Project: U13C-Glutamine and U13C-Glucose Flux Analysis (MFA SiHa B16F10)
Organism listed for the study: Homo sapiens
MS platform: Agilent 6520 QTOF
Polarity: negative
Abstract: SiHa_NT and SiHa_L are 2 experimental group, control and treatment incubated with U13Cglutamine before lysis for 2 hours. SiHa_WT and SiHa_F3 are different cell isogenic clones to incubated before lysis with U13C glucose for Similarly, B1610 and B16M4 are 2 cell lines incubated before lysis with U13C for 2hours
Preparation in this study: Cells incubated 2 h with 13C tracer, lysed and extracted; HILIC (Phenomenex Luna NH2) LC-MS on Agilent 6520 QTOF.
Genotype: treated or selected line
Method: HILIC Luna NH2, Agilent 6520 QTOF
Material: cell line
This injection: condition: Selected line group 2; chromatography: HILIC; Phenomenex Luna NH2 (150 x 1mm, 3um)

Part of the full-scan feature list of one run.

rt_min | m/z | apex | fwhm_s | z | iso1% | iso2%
23.78 | 348.856 | 1.3e3 | 6 | - | - | -
23.79 | 176.977 | 1.5e3 | 12 | - | - | -
23.79 | 330.901 | 1.4e3 | 18 | - | - | -
23.81 | 502.837 | 2.9e3 | 290 | - | - | -
23.81 | 562.829 | 1.4e3 | 75 | - | - | -
23.83 | 340.892 | 1.8e3 | 7 | - | - | -
23.86 | 340.894 | 1.7e3 | 139 | - | - | -
23.86 | 273.884 | 1.4e3 | 23 | - | - | -
23.86 | 733.770 | 1.1e3 | 70 | - | - | -
23.88 | 374.854 | 2.6e3 | 117 | - | - | -
23.88 | 408.825 | 1.5e3 | 55 | - | - | -
23.89 | 196.907 | 3.1e3 | 11 | - | - | -
23.89 | 613.791 | 1.2e3 | 5 | - | - | -
23.91 | 516.826 | 1.6e3 | 8 | - | - | -
23.91 | 664.781 | 1.2e3 | 102 | - | - | -
23.93 | 621.824 | 2.6e3 | 226 | - | - | -
23.93 | 839.744 | 1.2e3 | 103 | 1 | 75 | -
23.94 | 492.801 | 1.5e3 | 91 | 1 | 35 | -
23.96 | 314.877 | 2.8e3 | 7 | - | - | -
23.96 | 317.892 | 2.0e3 | 34 | - | - | -
23.96 | 559.808 | 1.6e3 | 303 | - | - | -
23.96 | 348.861 | 1.4e3 | 34 | - | - | -
23.98 | 275.881 | 2.3e3 | 179 | - | - | -
23.98 | 330.896 | 1.5e3 | 51 | - | - | -
23.99 | 233.043 | 1.9e3 | 13 | - | - | -
23.99 | 295.889 | 1.8e3 | 98 | - | - | -
24.01 | 864.739 | 1.6e3 | 268 | - | - | -
24.01 | 417.874 | 1.4e3 | 27 | - | - | -
24.01 | 624.819 | 1.4e3 | 97 | - | - | -
24.04 | 195.908 | 1.7e3 | 6 | - | - | -
24.08 | 276.926 | 1.7e3 | 15 | - | - | -
24.08 | 708.776 | 1.3e3 | 135 | - | - | -
24.08 | 195.935 | 1.1e3 | 12 | - | - | -
24.08 | 717.759 | 1.1e3 | 69 | - | - | -
24.09 | 702.798 | 1.4e3 | 112 | - | - | -
24.09 | 492.805 | 1.3e3 | 10 | - | - | -
24.09 | 556.805 | 1.1e3 | 41 | - | - | -
24.11 | 597.820 | 1.8e3 | 58 | - | - | -
24.11 | 308.084 | 1.3e3 | 17 | - | - | -
24.11 | 177.038 | 1.2e3 | 34 | - | - | -
24.13 | 699.796 | 2.1e3 | 287 | - | - | -
24.13 | 422.862 | 1.3e3 | 176 | - | - | -
24.14 | 581.813 | 2.0e3 | 102 | - | - | -
24.14 | 208.070 | 1.3e3 | 60 | - | - | -
24.14 | 330.996 | 1.3e3 | 88 | - | - | -
24.14 | 942.719 | 1.2e3 | 130 | - | - | -
24.16 | 176.929 | 3.1e3 | 11 | - | - | -
24.16 | 176.978 | 1.5e3 | 9 | - | - | -
24.16 | 598.819 | 1.4e3 | 87 | - | - | -
24.16 | 264.008 | 1.2e3 | 43 | - | - | -
24.18 | 637.786 | 2.6e3 | 303 | - | - | -
24.18 | 168.963 | 2.0e3 | 21 | - | - | -
24.18 | 551.814 | 1.8e3 | 156 | - | - | -
24.18 | 212.912 | 1.3e3 | 22 | - | - | -
24.19 | 286.912 | 1.4e3 | 138 | - | - | -
24.19 | 408.825 | 1.2e3 | 24 | - | - | -
24.19 | 273.882 | 1.2e3 | 97 | - | - | -
24.19 | 434.834 | 1.1e3 | 21 | - | - | -
24.23 | 595.800 | 2.1e3 | 25 | - | - | -
24.23 | 276.928 | 1.4e3 | 17 | - | - | -
24.24 | 503.836 | 1.1e3 | 79 | - | - | -
24.24 | 264.005 | 1.1e3 | 7 | - | - | -
24.26 | 561.816 | 1.7e3 | 32 | - | - | -
24.26 | 150.941 | 1.4e3 | 10 | - | - | -
24.28 | 374.853 | 2.6e3 | 28 | - | - | -
24.28 | 516.812 | 2.0e3 | 11 | - | - | -
24.28 | 614.785 | 1.3e3 | 49 | - | - | -
24.29 | 434.970 | 1.5e3 | 217 | - | - | -
24.29 | 698.761 | 1.2e3 | 37 | - | - | -
24.33 | 193.056 | 1.1e3 | 38 | - | - | -
24.33 | 702.794 | 1.1e3 | 30 | - | - | -
24.36 | 254.956 | 1.9e3 | 15 | - | - | -
24.36 | 233.046 | 1.6e3 | 10 | - | - | -
24.36 | 285.096 | 1.2e3 | 29 | - | - | -
24.36 | 376.853 | 1.1e3 | 21 | - | - | -
24.38 | 176.979 | 1.5e3 | 8 | - | - | -
24.39 | 436.969 | 1.7e3 | 46 | - | - | -
24.39 | 150.937 | 1.3e3 | 29 | - | - | -
24.39 | 208.071 | 1.2e3 | 21 | - | - | -
24.39 | 196.992 | 1.1e3 | 82 | - | - | -
24.41 | 270.933 | 1.2e3 | 13 | - | - | -
24.41 | 330.996 | 1.1e3 | 14 | - | - | -
24.43 | 296.879 | 1.4e3 | 14 | - | - | -
24.44 | 198.954 | 1.5e3 | 55 | - | - | -
24.46 | 332.884 | 2.2e3 | 28 | - | - | -
24.46 | 348.862 | 1.1e3 | 8 | - | - | -
24.48 | 348.857 | 1.5e3 | 25 | - | - | -
24.48 | 276.926 | 1.4e3 | 15 | - | - | -
24.49 | 561.821 | 1.3e3 | 5 | - | - | -
24.49 | 264.008 | 1.3e3 | 48 | - | - | -
24.51 | 630.794 | 1.6e3 | 131 | - | - | -
24.51 | 614.782 | 1.2e3 | 13 | - | - | -
24.53 | 698.759 | 1.3e3 | 53 | - | - | -
24.54 | 761.766 | 2.1e3 | 272 | - | - | -
24.54 | 672.754 | 1.5e3 | 101 | - | - | -
24.54 | 193.052 | 1.2e3 | 11 | - | - | -
24.56 | 381.905 | 1.5e3 | 88 | - | - | -
24.56 | 195.935 | 1.3e3 | 9 | - | - | -
24.59 | 176.928 | 3.2e3 | 31 | - | - | -
24.59 | 141.017 | 1.1e3 | 52 | - | - | -
24.61 | 561.810 | 1.7e3 | 8 | - | - | -
24.61 | 983.003 | 1.5e3 | 15 | - | - | -
24.61 | 691.975 | 1.2e3 | 9 | - | - | -
24.61 | 285.091 | 1.1e3 | 8 | - | - | -
24.63 | 604.812 | 1.2e3 | 135 | - | - | -
24.64 | 438.881 | 1.2e3 | 103 | - | - | -
24.66 | 374.850 | 2.3e3 | 12 | - | - | -
24.66 | 804.768 | 1.5e3 | 116 | - | - | -
24.68 | 699.790 | 1.5e3 | 10 | - | - | -
24.68 | 216.916 | 1.1e3 | 18 | - | - | -
24.68 | 514.945 | 1.1e3 | 25 | - | - | -
24.69 | 212.915 | 1.1e3 | 5 | - | - | -
24.69 | 235.922 | 1.1e3 | 13 | - | - | -
24.71 | 576.821 | 1.2e3 | 81 | - | - | -
24.73 | 422.865 | 1.3e3 | 19 | - | - | -
24.73 | 195.921 | 1.1e3 | 7 | - | - | -
24.74 | 374.855 | 2.3e3 | 24 | - | - | -
24.74 | 400.861 | 1.9e3 | 98 | - | - | -
24.76 | 658.791 | 2.5e3 | 294 | - | - | -
24.76 | 330.900 | 1.6e3 | 20 | - | - | -
24.76 | 701.798 | 1.4e3 | 146 | - | - | -
24.78 | 275.106 | 1.2e3 | 80 | - | - | -
24.78 | 208.070 | 1.1e3 | 10 | - | - | -
24.79 | 640.782 | 2.4e3 | 308 | - | - | -
24.79 | 452.820 | 1.7e3 | 10 | - | - | -
24.79 | 698.766 | 1.3e3 | 18 | - | - | -
24.79 | 512.797 | 1.1e3 | 27 | - | - | -
24.79 | 193.055 | 1.1e3 | 26 | - | - | -
24.81 | 374.849 | 2.2e3 | 8 | - | - | -
24.83 | 348.863 | 1.2e3 | 18 | - | - | -
24.84 | 630.797 | 1.5e3 | 8 | - | - | -
24.88 | 317.891 | 2.0e3 | 150 | - | - | -
24.89 | 175.957 | 1.4e3 | 78 | - | - | -
24.89 | 320.886 | 1.3e3 | 66 | - | - | -
24.89 | 276.929 | 1.3e3 | 8 | - | - | -
24.89 | 417.870 | 1.2e3 | 44 | - | - | -
24.91 | 392.851 | 1.8e3 | 119 | - | - | -
24.91 | 235.920 | 1.3e3 | 9 | - | - | -
24.91 | 543.848 | 1.2e3 | 50 | - | - | -
24.93 | 362.897 | 1.2e3 | 53 | - | - | -
24.94 | 295.887 | 1.8e3 | 15 | - | - | -
24.94 | 350.911 | 1.2e3 | 12 | - | - | -
24.96 | 307.079 | 1.1e3 | 118 | - | - | -
24.98 | 659.788 | 1.1e3 | 226 | - | - | -
25.01 | 176.977 | 1.3e3 | 35 | - | - | -
25.01 | 285.092 | 1.1e3 | 4 | - | - | -
25.03 | 186.973 | 3.5e3 | 259 | - | - | -
25.04 | 176.929 | 2.8e3 | 15 | - | - | -
25.04 | 562.825 | 1.1e3 | 15 | - | - | -
25.06 | 150.938 | 1.1e3 | 36 | - | - | -
25.08 | 254.956 | 2.2e3 | 60 | - | - | -
25.09 | 195.908 | 1.4e3 | 12 | - | - | -
25.09 | 717.760 | 1.1e3 | 75 | - | - | -
25.09 | 375.847 | 1.1e3 | 16 | - | - | -
25.09 | 270.932 | 1.1e3 | 8 | - | - | -
25.11 | 355.856 | 1.1e3 | 84 | - | - | -
25.13 | 264.006 | 1.2e3 | 8 | - | - | -
25.16 | 516.813 | 1.9e3 | 13 | - | - | -
25.16 | 276.926 | 1.5e3 | 20 | - | - | -
25.18 | 319.888 | 2.1e3 | 293 | - | - | -
25.18 | 285.050 | 1.6e3 | 10 | - | - | -
25.18 | 330.995 | 1.2e3 | 56 | - | - | -
25.18 | 942.716 | 1.1e3 | 97 | - | - | -
25.19 | 174.058 | 2.0e3 | 88 | - | - | -
25.19 | 778.774 | 1.2e3 | 97 | 1 | 60 | -
25.26 | 595.798 | 2.3e3 | 8 | - | - | -
25.26 | 581.813 | 2.0e3 | 150 | - | - | -
25.26 | 837.746 | 1.2e3 | 290 | - | - | -
25.26 | 736.767 | 1.2e3 | 198 | - | - | -
25.28 | 195.904 | 1.4e3 | 11 | - | - | -
25.29 | 374.852 | 2.6e3 | 48 | - | - | -
25.31 | 614.783 | 1.6e3 | 133 | - | - | -
25.31 | 192.069 | 1.3e3 | 28 | - | - | -
25.31 | 408.827 | 1.2e3 | 46 | - | - | -
25.33 | 516.819 | 1.7e3 | 4 | - | - | -
25.36 | 452.819 | 1.8e3 | 48 | - | - | -
25.36 | 434.836 | 1.2e3 | 33 | - | - | -
25.38 | 253.021 | 2.2e3 | 113 | - | - | -
25.38 | 276.882 | 2.1e3 | 14 | - | - | -
25.38 | 551.816 | 1.7e3 | 22 | - | - | -
25.38 | 196.993 | 1.1e3 | 47 | - | - | -
25.38 | 198.956 | 1.1e3 | 8 | - | - | -
25.39 | 459.830 | 1.8e3 | 137 | - | - | -
25.39 | 195.031 | 1.4e3 | 31 | - | - | -
25.39 | 208.934 | 1.3e3 | 84 | - | - | -
25.41 | 176.927 | 3.1e3 | 7 | - | - | -
25.41 | 838.744 | 1.9e3 | 277 | - | - | -
25.41 | 674.791 | 1.4e3 | 54 | 1 | 45 | -
25.41 | 296.881 | 1.3e3 | 64 | - | - | -
25.43 | 295.889 | 1.8e3 | 41 | - | - | -
25.43 | 417.869 | 1.2e3 | 17 | - | - | -
25.43 | 373.863 | 1.1e3 | 157 | - | - | -
25.44 | 312.985 | 2.1e3 | 136 | 1 | 31 | -
25.44 | 348.858 | 1.3e3 | 45 | - | - | -
25.44 | 275.106 | 1.2e3 | 30 | - | - | -
25.44 | 195.936 | 1.2e3 | 29 | - | - | -
25.46 | 551.811 | 1.6e3 | 29 | - | - | -
25.46 | 150.940 | 1.1e3 | 13 | - | - | -
25.49 | 350.911 | 1.1e3 | 7 | - | - | -
25.51 | 174.058 | 1.9e3 | 35 | - | - | -
25.51 | 216.915 | 1.2e3 | 28 | - | - | -
25.53 | 254.958 | 1.9e3 | 7 | - | - | -
25.54 | 726.783 | 1.1e3 | 12 | - | - | -
25.58 | 276.880 | 2.6e3 | 217 | - | - | -
25.58 | 537.806 | 2.3e3 | 298 | - | - | -
25.58 | 295.887 | 1.7e3 | 7 | - | - | -
25.58 | 762.764 | 1.6e3 | 85 | - | - | -
25.58 | 521.846 | 1.5e3 | 88 | - | - | -
25.61 | 597.812 | 1.7e3 | 17 | - | - | -
25.63 | 698.759 | 1.3e3 | 36 | - | - | -
25.68 | 491.802 | 1.7e3 | 105 | - | - | -
25.68 | 742.757 | 1.3e3 | 124 | - | - | -
25.69 | 198.953 | 1.1e3 | 14 | - | - | -
25.69 | 362.900 | 1.1e3 | 14 | - | - | -
25.69 | 512.798 | 1.1e3 | 40 | - | - | -
25.71 | 176.930 | 2.8e3 | 75 | - | - | -
25.71 | 176.978 | 1.4e3 | 41 | - | - | -
25.73 | 330.899 | 1.4e3 | 98 | - | - | -
25.73 | 350.859 | 1.3e3 | 69 | - | - | -
25.74 | 733.774 | 1.1e3 | 16 | - | - | -
25.74 | 562.827 | 1.1e3 | 14 | - | - | -
25.74 | 544.849 | 1.1e3 | 9 | 1 | 45 | -
25.78 | 452.826 | 1.3e3 | 9 | - | - | -
25.78 | 168.966 | 1.3e3 | 6 | - | - | -
25.78 | 330.999 | 1.2e3 | 30 | - | - | -
25.79 | 270.880 | 2.9e3 | 70 | - | - | -
25.79 | 254.956 | 1.7e3 | 11 | - | - | -
25.79 | 350.912 | 1.1e3 | 9 | - | - | -
25.81 | 332.883 | 2.6e3 | 129 | - | - | -
25.83 | 356.995 | 1.8e3 | 237 | 1 | 26 | -
25.83 | 195.028 | 1.2e3 | 6 | - | - | -
25.84 | 235.922 | 1.2e3 | 26 | - | - | -
25.84 | 538.804 | 1.2e3 | 88 | - | - | -
25.86 | 168.963 | 1.9e3 | 40 | - | - | -
25.86 | 285.095 | 1.3e3 | 56 | - | - | -
25.88 | 174.056 | 1.9e3 | 20 | - | - | -
25.88 | 491.799 | 1.8e3 | 6 | - | - | -
25.88 | 597.823 | 1.6e3 | 11 | - | - | -
25.89 | 254.953 | 1.9e3 | 11 | - | - | -
25.89 | 330.847 | 1.6e3 | 42 | - | - | -
25.89 | 804.766 | 1.3e3 | 66 | - | - | -
25.89 | 308.081 | 1.1e3 | 22 | - | - | -
25.91 | 639.783 | 3.0e3 | 307 | - | - | -
25.91 | 276.930 | 1.4e3 | 10 | - | - | -
25.91 | 177.036 | 1.2e3 | 8 | - | - | -
25.93 | 734.769 | 2.8e3 | 267 | - | - | -
25.93 | 320.887 | 1.5e3 | 81 | - | - | -
25.93 | 733.769 | 1.3e3 | 167 | - | - | -
25.93 | 176.976 | 1.3e3 | 12 | - | - | -
25.93 | 330.996 | 1.2e3 | 16 | - | - | -
25.94 | 253.019 | 2.1e3 | 12 | - | - | -
25.94 | 630.793 | 1.7e3 | 77 | - | - | -
25.94 | 708.774 | 1.4e3 | 79 | - | - | -
25.96 | 553.818 | 3.1e3 | 307 | - | - | -
25.96 | 195.030 | 1.3e3 | 15 | - | - | -
25.96 | 198.953 | 1.1e3 | 43 | - | - | -
25.96 | 195.937 | 1.1e3 | 30 | - | - | -
25.98 | 373.864 | 1.6e3 | 54 | - | - | -
25.98 | 698.758 | 1.5e3 | 52 | - | - | -
25.99 | 735.769 | 1.6e3 | 214 | - | - | -
25.99 | 674.782 | 1.3e3 | 16 | - | - | -
26.01 | 613.785 | 2.0e3 | 177 | - | - | -
26.01 | 195.919 | 1.2e3 | 7 | - | - | -
26.01 | 350.914 | 1.1e3 | 17 | - | - | -
26.03 | 208.071 | 1.5e3 | 27 | - | - | -
26.03 | 690.763 | 1.3e3 | 126 | - | - | -
26.04 | 593.779 | 1.6e3 | 183 | - | - | -
26.06 | 598.813 | 1.4e3 | 14 | - | - | -
26.08 | 551.815 | 2.1e3 | 47 | - | - | -
26.08 | 276.927 | 1.5e3 | 5 | - | - | -
26.08 | 982.999 | 1.2e3 | 42 | - | - | -
26.09 | 554.816 | 2.5e3 | 230 | - | - | -
26.09 | 597.818 | 1.8e3 | 14 | - | - | -
26.09 | 556.803 | 1.2e3 | 55 | - | - | -
26.11 | 595.792 | 2.7e3 | 87 | - | - | -
26.11 | 254.957 | 2.0e3 | 7 | - | - | -
26.13 | 400.861 | 2.0e3 | 106 | - | - | -
26.13 | 345.014 | 1.3e3 | 142 | - | - | -
26.13 | 942.712 | 1.2e3 | 11 | - | - | -
26.14 | 374.853 | 2.2e3 | 47 | 1 | 34 | 37
26.14 | 630.793 | 1.9e3 | 46 | - | - | -
26.16 | 705.991 | 1.8e3 | 28 | - | - | -
26.18 | 276.924 | 1.4e3 | 13 | - | - | -
26.19 | 270.882 | 2.8e3 | 11 | - | - | -
26.19 | 320.885 | 1.3e3 | 8 | - | - | -
26.19 | 983.009 | 1.3e3 | 15 | - | - | -
26.21 | 736.768 | 1.4e3 | 44 | - | - | -
26.21 | 308.082 | 1.2e3 | 44 | - | - | -
26.21 | 285.092 | 1.2e3 | 11 | - | - | -
26.21 | 562.823 | 1.1e3 | 13 | - | - | -
26.23 | 655.793 | 3.1e3 | 284 | - | - | -
26.23 | 276.880 | 2.4e3 | 35 | - | - | -
26.23 | 177.039 | 1.3e3 | 86 | - | - | -
26.23 | 208.072 | 1.3e3 | 13 | - | - | -
26.23 | 512.793 | 1.1e3 | 54 | - | - | -
26.24 | 116.929 | 1.3e3 | 101 | - | - | -
26.24 | 631.793 | 1.1e3 | 99 | - | - | -
26.26 | 839.745 | 1.3e3 | 107 | - | - | -
26.26 | 576.820 | 1.1e3 | 82 | - | - | -
26.26 | 582.812 | 1.1e3 | 68 | - | - | -
26.28 | 716.760 | 1.9e3 | 190 | - | - | -
26.28 | 254.952 | 1.7e3 | 17 | - | - | -
26.28 | 175.957 | 1.6e3 | 108 | - | - | -
26.28 | 812.748 | 1.4e3 | 144 | - | - | -
26.28 | 786.758 | 1.3e3 | 207 | - | - | -
26.31 | 193.054 | 1.6e3 | 99 | - | - | -
26.31 | 296.878 | 1.1e3 | 18 | - | - | -
26.33 | 260.920 | 2.9e3 | 44 | - | - | -
26.33 | 452.816 | 1.8e3 | 8 | - | - | -
26.33 | 726.787 | 1.5e3 | 77 | - | - | -
26.33 | 1001.912 | 1.1e3 | 11 | - | - | -
26.34 | 314.880 | 3.1e3 | 9 | - | - | -
26.34 | 516.810 | 2.2e3 | 70 | - | - | -
26.36 | 598.820 | 1.4e3 | 99 | - | - | -
26.36 | 417.871 | 1.3e3 | 82 | - | - | -
26.38 | 319.889 | 2.0e3 | 35 | - | - | -
26.39 | 478.837 | 2.2e3 | 307 | 1 | 27 | -
26.39 | 654.755 | 1.1e3 | 94 | - | - | -
26.41 | 195.032 | 1.3e3 | 54 | - | - | -
26.43 | 340.894 | 1.7e3 | 65 | - | - | -
26.43 | 717.761 | 1.1e3 | 29 | - | - | -
26.44 | 865.738 | 1.2e3 | 275 | - | - | -
26.44 | 717.764 | 1.1e3 | 17 | - | - | -
26.46 | 521.847 | 1.5e3 | 38 | - | - | -
26.48 | 708.775 | 1.4e3 | 47 | - | - | -
26.48 | 313.898 | 1.4e3 | 69 | - | - | -
26.48 | 176.977 | 1.3e3 | 24 | - | - | -
26.49 | 276.880 | 2.4e3 | 46 | - | - | -
26.49 | 614.788 | 1.4e3 | 7 | - | - | -
26.51 | 314.879 | 3.0e3 | 11 | - | - | -
26.51 | 296.879 | 1.2e3 | 9 | - | - | -
26.51 | 195.924 | 1.1e3 | 7 | - | - | -
26.54 | 597.817 | 1.8e3 | 43 | - | - | -
26.54 | 690.767 | 1.4e3 | 24 | - | - | -
26.54 | 812.747 | 1.4e3 | 28 | 1 | 66 | 56
26.56 | 674.788 | 1.4e3 | 48 | - | - | -
26.56 | 235.922 | 1.3e3 | 56 | - | - | -
26.56 | 690.758 | 1.1e3 | 14 | - | - | -
26.58 | 320.884 | 1.3e3 | 17 | - | - | -
26.58 | 381.905 | 1.3e3 | 43 | - | - | -
26.59 | 452.822 | 1.5e3 | 38 | - | - | -
26.61 | 672.753 | 1.7e3 | 123 | - | - | -
26.61 | 392.851 | 1.6e3 | 26 | - | - | -
26.63 | 705.992 | 2.6e3 | 6 | - | - | -
26.63 | 880.023 | 2.2e3 | 8 | - | - | -
26.63 | 198.954 | 1.1e3 | 33 | - | - | -
26.64 | 982.996 | 2.7e3 | 3 | - | - | -
26.64 | 168.964 | 1.5e3 | 22 | - | - | -
26.64 | 264.007 | 1.5e3 | 56 | - | - | -
26.64 | 1030.012 | 1.1e3 | 14 | - | - | -
26.68 | 332.886 | 1.9e3 | 9 | - | - | -
26.68 | 192.905 | 1.7e3 | 16 | - | - | -
26.68 | 296.883 | 1.1e3 | 30 | - | - | -
26.69 | 192.070 | 1.1e3 | 45 | - | - | -
26.71 | 285.047 | 2.4e3 | 248 | - | - | -
26.71 | 1041.039 | 1.2e3 | 94 | - | - | -
26.73 | 596.808 | 2.7e3 | 5 | - | - | -
26.73 | 492.801 | 2.0e3 | 182 | - | - | -
26.73 | 402.190 | 1.1e3 | 7 | - | - | -
26.74 | 595.784 | 2.1e3 | 12 | - | - | -
26.74 | 560.810 | 2.0e3 | 11 | 1 | 48 | -
26.74 | 551.810 | 2.0e3 | 28 | - | - | -
26.74 | 514.946 | 1.5e3 | 90 | - | - | -
26.76 | 550.769 | 2.6e3 | 117 | - | - | -
26.76 | 373.867 | 1.3e3 | 44 | - | - | -
26.78 | 196.993 | 1.3e3 | 32 | - | - | -
26.78 | 508.812 | 1.2e3 | 58 | - | - | -
26.78 | 628.744 | 1.1e3 | 47 | - | - | -
26.81 | 332.884 | 1.5e3 | 26 | - | - | -
26.83 | 491.802 | 2.0e3 | 66 | - | - | -
26.83 | 270.882 | 2.0e3 | 23 | - | - | -
26.83 | 330.998 | 1.7e3 | 53 | - | - | -
26.84 | 261.127 | 1.2e3 | 14 | - | - | -
26.86 | 318.148 | 1.1e3 | 43 | - | - | -
26.88 | 475.297 | 1.8e3 | 8 | - | - | -
26.88 | 402.196 | 1.3e3 | 14 | - | - | -
26.89 | 193.055 | 1.4e3 | 7 | - | - | -
26.89 | 617.345 | 1.2e3 | 7 | - | - | -
26.91 | 635.365 | 1.2e3 | 16 | - | - | -
26.91 | 489.291 | 1.1e3 | 22 | - | - | -
26.93 | 345.014 | 1.7e3 | 52 | - | - | -
26.94 | 312.986 | 3.4e3 | 127 | - | - | -
26.94 | 701.376 | 1.1e3 | 9 | - | - | -
26.94 | 592.328 | 1.1e3 | 37 | - | - | -
26.96 | 285.046 | 2.4e3 | 16 | - | - | -
26.96 | 176.932 | 2.0e3 | 13 | - | - | -
26.96 | 268.155 | 1.9e3 | 19 | - | - | -
26.96 | 157.123 | 1.4e3 | 29 | - | - | -
26.99 | 617.355 | 1.6e3 | 25 | - | - | -
26.99 | 685.368 | 1.4e3 | 34 | - | - | -
26.99 | 715.382 | 1.2e3 | 36 | - | - | -
26.99 | 434.283 | 1.1e3 | 21 | - | - | -
27.01 | 293.177 | 2.4e3 | 19 | - | - | -
27.01 | 609.348 | 1.4e3 | 15 | - | - | -
27.01 | 657.343 | 1.4e3 | 17 | - | - | -
27.01 | 669.365 | 1.2e3 | 13 | - | - | -
27.01 | 659.357 | 1.2e3 | 25 | 1 | 66 | -
27.01 | 196.996 | 1.2e3 | 7 | - | - | -
27.01 | 675.374 | 1.1e3 | 21 | - | - | -
27.03 | 432.264 | 2.3e3 | 54 | - | - | -
